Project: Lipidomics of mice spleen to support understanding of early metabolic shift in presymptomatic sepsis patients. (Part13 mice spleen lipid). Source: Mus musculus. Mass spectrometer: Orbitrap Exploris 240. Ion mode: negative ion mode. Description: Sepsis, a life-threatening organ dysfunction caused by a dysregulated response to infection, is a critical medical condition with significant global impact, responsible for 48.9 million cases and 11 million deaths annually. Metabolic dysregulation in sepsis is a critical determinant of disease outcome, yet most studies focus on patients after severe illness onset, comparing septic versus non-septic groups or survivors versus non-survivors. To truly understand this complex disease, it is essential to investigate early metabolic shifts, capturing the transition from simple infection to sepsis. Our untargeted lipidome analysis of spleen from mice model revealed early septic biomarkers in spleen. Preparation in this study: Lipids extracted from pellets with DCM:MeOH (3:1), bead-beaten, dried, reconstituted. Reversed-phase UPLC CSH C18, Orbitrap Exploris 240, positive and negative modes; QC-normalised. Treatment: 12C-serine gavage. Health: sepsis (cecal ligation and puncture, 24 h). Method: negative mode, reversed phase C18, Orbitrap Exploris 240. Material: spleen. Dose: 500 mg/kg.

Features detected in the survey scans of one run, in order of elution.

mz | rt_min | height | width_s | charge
303.939 | 0.53 | 1.5e5 | 14 | -
299.866 | 0.53 | 1.4e5 | 3 | -
297.869 | 0.53 | 1.3e5 | 3 | -
494.106 | 0.53 | 1.3e5 | 3 | -
275.824 | 0.53 | 1.0e5 | 3 | -
255.822 | 0.55 | 6.4e5 | 3 | -
257.819 | 0.55 | 6.0e5 | 3 | -
209.834 | 0.55 | 5.4e5 | 3 | -
259.816 | 0.55 | 2.3e5 | 3 | -
221.889 | 0.55 | 2.1e5 | 3 | -
219.892 | 0.55 | 1.9e5 | 3 | -
339.916 | 0.55 | 1.6e5 | 3 | -
341.913 | 0.55 | 1.5e5 | 3 | -
223.839 | 0.55 | 1.3e5 | 9 | -
492.109 | 0.55 | 1.2e5 | 4 | -
244.895 | 0.56 | 6.2e5 | 3 | -
230.843 | 0.56 | 6.2e5 | 3 | -
278.828 | 0.56 | 2.6e5 | 2 | -
280.825 | 0.56 | 2.2e5 | 2 | -
267.074 | 0.57 | 1.8e5 | 3 | -
252.927 | 0.57 | 1.5e5 | 3 | -
341.108 | 0.57 | 9.3e4 | 5 | -
280.952 | 0.58 | 2.0e5 | 2 | -
378.918 | 0.58 | 1.6e5 | 7 | -
248.960 | 0.58 | 1.3e5 | 4 | -
294.953 | 0.58 | 1.1e5 | 5 | -
226.966 | 0.59 | 1.4e5 | 7 | -
394.892 | 0.59 | 1.4e5 | 5 | -
233.039 | 0.59 | 9.3e4 | 3 | -
435.957 | 0.60 | 1.4e5 | 3 | -
221.025 | 0.62 | 3.7e5 | 11 | -
204.974 | 0.62 | 1.8e5 | 8 | -
252.997 | 0.62 | 1.4e5 | 9 | -
253.964 | 0.62 | 1.1e5 | 3 | -
282.989 | 0.63 | 2.2e5 | 5 | -
355.009 | 0.63 | 1.7e5 | 5 | -
291.885 | 0.63 | 1.5e5 | 5 | -
260.932 | 0.63 | 1.5e5 | 5 | -
352.934 | 0.63 | 1.4e5 | 4 | -
301.914 | 0.63 | 1.3e5 | 3 | -
